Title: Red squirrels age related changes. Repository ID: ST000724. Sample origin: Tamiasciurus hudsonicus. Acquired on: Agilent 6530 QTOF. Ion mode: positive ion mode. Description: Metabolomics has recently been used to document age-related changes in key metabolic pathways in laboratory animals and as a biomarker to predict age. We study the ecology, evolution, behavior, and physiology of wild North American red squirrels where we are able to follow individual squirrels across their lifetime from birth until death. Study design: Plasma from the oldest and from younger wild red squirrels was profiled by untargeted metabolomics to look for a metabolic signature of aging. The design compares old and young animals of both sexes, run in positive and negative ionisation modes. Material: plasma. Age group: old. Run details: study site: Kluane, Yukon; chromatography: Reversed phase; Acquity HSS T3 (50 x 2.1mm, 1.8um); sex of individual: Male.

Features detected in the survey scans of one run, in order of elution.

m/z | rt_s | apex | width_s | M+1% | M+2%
159.092 | 221 | 1.9e4 | 7 | 18 | 29
146.061 | 221 | 1.6e4 | 7 | - | -
132.084 | 221 | 1.2e4 | 5 | - | -
147.061 | 221 | 7.5e3 | 7 | - | -
130.065 | 221 | 7.4e3 | 8 | - | -
144.079 | 221 | 7.4e3 | 6 | - | -
243.054 | 221 | 5.6e3 | 9 | - | -
133.081 | 221 | 4.4e3 | 7 | - | -
143.071 | 221 | 4.4e3 | 7 | - | -
431.170 | 222 | 5.4e3 | 8 | 30 | 68
118.077 | 222 | 4.5e3 | 4 | - | -
131.065 | 222 | 3.3e3 | 9 | - | -
382.180 | 224 | 3.3e3 | 4 | 38 | -
218.137 | 224 | 2.9e3 | 6 | - | -
384.116 | 225 | 3.7e3 | 5 | 28 | -
312.131 | 226 | 4.9e3 | 7 | 21 | -
132.101 | 226 | 4.2e3 | 75 | - | -
199.060 | 227 | 4.2e3 | 4 | - | -
367.151 | 229 | 3.2e3 | 7 | - | -
197.127 | 232 | 5.1e3 | 6 | - | -
135.101 | 234 | 3.7e3 | 6 | - | -
59.050 | 234 | 7.6e3 | 5 | - | -
188.127 | 236 | 1.3e4 | 6 | 14 | -
118.086 | 236 | 5.0e3 | 98 | - | -
158.082 | 242 | 6.6e3 | 7 | 15 | -
180.063 | 242 | 4.5e3 | 5 | - | -
83.049 | 242 | 2.9e3 | 7 | - | -
187.087 | 245 | 2.9e3 | 5 | - | -
153.051 | 246 | 2.9e3 | 4 | - | -
309.060 | 247 | 5.8e3 | 7 | - | -
201.075 | 247 | 4.0e3 | 5 | - | -
458.226 | 251 | 4.9e3 | 4 | 30 | -
172.977 | 251 | 8.2e3 | 100 | - | -
181.084 | 251 | 6.1e3 | 6 | - | -
275.249 | 252 | 7.5e3 | 4 | 20 | -
60.081 | 252 | 5.2e3 | 6 | - | -
188.093 | 253 | 1.3e4 | 3 | - | -
103.076 | 253 | 8.5e3 | 5 | 8 | -
182.138 | 254 | 3.5e3 | 6 | - | -
236.128 | 256 | 9.8e3 | 5 | 14 | -
158.003 | 257 | 5.3e3 | 100 | - | -
139.073 | 259 | 5.3e3 | 4 | 11 | -
122.058 | 263 | 3.2e3 | 7 | - | -
220.120 | 263 | 3.0e3 | 5 | - | -
160.098 | 263 | 3.0e3 | 8 | - | -
192.067 | 264 | 3.3e3 | 6 | 18 | -
196.097 | 264 | 1.3e4 | 5 | 16 | -
189.020 | 264 | 5.3e3 | 5 | - | -
157.084 | 268 | 1.2e4 | 5 | - | -
135.102 | 268 | 3.6e3 | 5 | 14 | -
210.044 | 269 | 4.8e3 | 9 | - | -
226.016 | 269 | 3.4e3 | 8 | 21 | -
146.063 | 270 | 3.3e3 | 5 | - | -
175.035 | 270 | 3.1e3 | 11 | - | -
225.103 | 271 | 7.2e3 | 3 | - | -
245.045 | 274 | 5.0e3 | 6 | 12 | -
183.112 | 274 | 4.2e3 | 6 | - | -
248.118 | 281 | 7.2e3 | 8 | - | -
151.073 | 281 | 3.9e3 | 5 | - | -
261.145 | 283 | 1.4e4 | 8 | 17 | -
110.009 | 285 | 3.3e3 | 100 | - | -
166.051 | 287 | 6.5e3 | 6 | - | -
206.044 | 287 | 4.4e3 | 7 | - | -
155.070 | 287 | 5.2e3 | 10 | 16 | -
126.976 | 289 | 3.4e3 | 68 | - | -
245.091 | 289 | 3.3e3 | 7 | - | -
245.094 | 290 | 3.5e3 | 6 | - | -
175.034 | 293 | 3.1e3 | 10 | - | -
210.044 | 293 | 5.1e3 | 9 | - | -
226.017 | 293 | 4.1e3 | 9 | - | -
162.055 | 295 | 2.8e3 | 6 | - | -
155.014 | 296 | 3.3e3 | 7 | - | -
141.090 | 296 | 3.0e3 | 6 | - | -
381.106 | 296 | 2.9e3 | 6 | 28 | -
239.148 | 297 | 5.6e3 | 6 | 16 | -
261.132 | 297 | 1.7e4 | 5 | 14 | -
261.041 | 297 | 9.0e3 | 5 | 11 | -
213.076 | 299 | 2.9e3 | 6 | - | -
366.125 | 300 | 3.7e3 | 5 | - | -
138.055 | 301 | 6.6e3 | 5 | - | -
183.099 | 301 | 4.8e3 | 11 | 19 | -
228.065 | 303 | 3.6e3 | 5 | - | -
190.051 | 303 | 3.0e3 | 8 | - | -
389.240 | 304 | 4.9e3 | 5 | 22 | -
275.140 | 309 | 8.0e3 | 5 | 20 | 57
116.029 | 310 | 2.9e3 | 100 | - | -
295.130 | 311 | 9.2e3 | 8 | 17 | 5
197.080 | 312 | 3.9e3 | 5 | 15 | -
259.088 | 316 | 4.9e3 | 4 | - | -
126.977 | 319 | 3.8e3 | 33 | - | -
84.960 | 322 | 1.1e4 | 149 | - | -
206.058 | 328 | 1.1e4 | 7 | - | -
93.055 | 328 | 1.0e4 | 6 | 7 | -
274.083 | 328 | 4.8e3 | 4 | - | -
273.076 | 329 | 3.5e3 | 5 | - | -
138.063 | 330 | 1.6e4 | 6 | - | -
120.054 | 330 | 1.4e4 | 6 | - | -
158.012 | 332 | 4.1e3 | 14 | - | -
126.984 | 332 | 3.4e3 | 23 | - | -
110.017 | 335 | 3.2e3 | 13 | - | -
182.995 | 336 | 4.4e3 | 12 | - | -
158.007 | 339 | 3.8e3 | 5 | - | -
115.080 | 339 | 3.0e3 | 4 | - | -
155.072 | 340 | 5.0e3 | 3 | - | -
287.164 | 342 | 1.1e4 | 6 | 8 | -
118.087 | 343 | 4.0e3 | 498 | - | -
216.066 | 346 | 8.8e3 | 5 | 17 | -
194.086 | 346 | 1.4e4 | 6 | - | -
76.042 | 346 | 3.8e3 | 6 | - | -
252.089 | 351 | 3.6e3 | 7 | - | -
183.065 | 352 | 9.1e3 | 6 | - | -
143.071 | 352 | 2.9e3 | 6 | - | -
229.063 | 354 | 3.1e3 | 4 | - | -
126.976 | 363 | 3.8e3 | 5 | - | -
283.176 | 367 | 7.0e3 | 4 | 17 | -
300.203 | 367 | 3.2e3 | 5 | 19 | -
227.090 | 372 | 3.4e3 | 8 | - | -
159.000 | 384 | 2.9e3 | 50 | - | -
137.060 | 386 | 6.2e3 | 5 | 16 | -
203.140 | 387 | 6.6e3 | 5 | - | -
233.093 | 387 | 6.4e3 | 6 | 20 | -
255.076 | 387 | 3.0e3 | 6 | - | -
213.075 | 390 | 1.1e4 | 5 | - | -
385.128 | 390 | 5.6e3 | 6 | 22 | -
161.136 | 390 | 4.4e3 | 6 | - | -
114.128 | 390 | 1.2e4 | 5 | 11 | -
380.172 | 390 | 3.6e3 | 5 | 23 | -
317.140 | 390 | 3.1e3 | 5 | 16 | -
171.100 | 391 | 4.4e3 | 7 | - | -
209.079 | 392 | 5.3e3 | 6 | - | -
209.081 | 393 | 4.7e3 | 6 | - | -
388.220 | 395 | 1.9e4 | 4 | 41 | -
251.104 | 396 | 1.7e4 | 6 | 15 | -
202.145 | 399 | 8.1e3 | 5 | 18 | -
107.047 | 400 | 3.4e3 | 5 | - | -
369.132 | 404 | 9.4e3 | 5 | 21 | -
364.176 | 404 | 7.2e3 | 5 | 23 | -
329.139 | 404 | 7.4e3 | 5 | 26 | -
274.177 | 404 | 5.6e3 | 6 | 18 | -
311.131 | 404 | 3.1e3 | 6 | 27 | -
285.150 | 404 | 3.0e3 | 6 | 20 | -
311.129 | 405 | 3.8e3 | 5 | - | -
283.134 | 405 | 3.3e3 | 5 | - | -
139.112 | 407 | 1.3e4 | 5 | 14 | -
83.050 | 408 | 3.1e3 | 5 | - | -
243.134 | 410 | 6.4e3 | 6 | - | -
116.030 | 413 | 3.2e3 | 196 | - | -
183.064 | 414 | 1.1e4 | 5 | 8 | -
143.070 | 414 | 5.0e3 | 5 | 16 | -
273.182 | 415 | 1.0e4 | 5 | - | -
255.128 | 418 | 6.3e3 | 5 | 19 | -
216.065 | 421 | 3.1e3 | 6 | 15 | -
126.978 | 425 | 4.2e3 | 104 | - | -
152.018 | 425 | 3.1e3 | 5 | - | -
215.137 | 427 | 6.4e3 | 5 | 14 | -
327.202 | 429 | 8.3e3 | 4 | 17 | -
344.229 | 429 | 6.5e3 | 5 | 16 | -
297.139 | 431 | 8.6e3 | 4 | 22 | -
482.724 | 436 | 4.7e3 | 5 | 50 | -
126.976 | 439 | 3.9e3 | 5 | - | -
167.014 | 439 | 3.5e3 | 130 | - | -
196.095 | 440 | 7.9e3 | 5 | - | -
174.113 | 440 | 6.6e3 | 5 | 19 | -
132.102 | 440 | 3.1e3 | 28 | - | -
128.107 | 440 | 3.1e3 | 6 | - | -
216.160 | 441 | 4.9e3 | 5 | - | -
215.126 | 446 | 7.5e3 | 5 | - | -
158.004 | 446 | 4.2e3 | 175 | - | -
242.176 | 448 | 1.5e4 | 5 | 17 | -
181.083 | 449 | 3.0e3 | 6 | - | -
283.134 | 453 | 1.6e4 | 5 | 22 | 9
329.140 | 453 | 1.1e4 | 5 | 22 | -
311.129 | 453 | 5.6e3 | 5 | 23 | -
182.566 | 453 | 3.7e3 | 4 | - | -
206.082 | 454 | 6.9e3 | 5 | - | -
228.064 | 454 | 3.9e3 | 6 | - | -
215.126 | 454 | 4.0e3 | 8 | - | -
167.070 | 460 | 8.8e3 | 5 | 10 | -
377.146 | 464 | 9.7e3 | 4 | 22 | -
146.062 | 468 | 4.4e3 | 6 | - | -
147.058 | 468 | 1.4e4 | 5 | 16 | -
157.170 | 470 | 7.7e3 | 5 | 14 | -
166.087 | 472 | 3.5e3 | 5 | - | -
208.098 | 473 | 1.1e4 | 5 | 16 | -
230.080 | 473 | 8.9e3 | 6 | 16 | -
210.111 | 473 | 6.3e3 | 4 | 19 | -
188.128 | 473 | 3.4e3 | 4 | - | -
170.118 | 473 | 5.8e3 | 5 | - | -
227.090 | 474 | 1.8e4 | 4 | 12 | 6
187.097 | 474 | 6.3e3 | 4 | - | -
139.074 | 475 | 3.0e3 | 4 | - | -
241.105 | 475 | 9.4e3 | 11 | 13 | -
169.087 | 475 | 2.9e3 | 11 | - | -
500.271 | 478 | 3.3e3 | 6 | 30 | -
137.061 | 480 | 3.3e3 | 10 | - | -
126.978 | 481 | 4.4e3 | 49 | - | -
363.486 | 482 | 3.5e3 | 4 | 75 | -
528.758 | 482 | 1.4e4 | 4 | 55 | -
358.163 | 482 | 1.4e4 | 4 | 60 | -
536.740 | 482 | 3.7e3 | 4 | 64 | -
